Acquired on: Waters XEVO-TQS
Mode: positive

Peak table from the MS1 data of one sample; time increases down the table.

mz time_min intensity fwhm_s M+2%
58.434 0.19 4.2e6 16 -
59.972 0.22 5.9e7 14 -
59.587 0.22 3.9e7 14 -
59.203 0.22 2.1e7 16 -
158.341 0.22 8.1e6 10 -
60.868 0.22 7.8e6 12 -
60.996 0.22 7.5e6 14 -
61.060 0.22 7.3e6 12 -
60.740 0.22 6.8e6 14 -
60.676 0.22 6.5e6 14 -
60.804 0.22 6.1e6 16 -
61.253 0.22 5.6e6 14 -
158.469 0.22 4.7e6 16 -
161.992 0.22 3.4e6 18 -
176.016 0.22 3.4e6 18 -
177.425 0.22 3.1e6 33 -
61.381 0.22 3.0e6 8 -
176.144 0.22 3.0e6 14 -
175.760 0.22 2.7e6 14 -
161.607 0.22 2.2e6 8 -
336.679 0.22 1.3e6 14 -
194.203 0.22 1.2e6 12 -
59.844 0.25 6.5e7 14 -
59.779 0.25 6.0e7 14 -
60.100 0.25 6.0e7 14 -
59.715 0.25 5.7e7 14 -
59.651 0.25 5.0e7 14 -
59.523 0.25 3.1e7 14 -
59.459 0.25 1.9e7 14 -
157.829 0.25 8.4e6 12 -
61.188 0.25 5.9e6 14 -
199.262 0.25 5.8e6 14 -
60.548 0.25 5.7e6 14 -
197.213 0.25 4.6e6 12 -
175.824 0.25 4.5e6 14 -
176.272 0.25 3.8e6 18 -
198.622 0.25 3.4e6 16 -
150.016 0.25 3.0e6 20 -
55.745 0.25 2.6e6 14 -
198.493 0.25 2.4e6 10 -
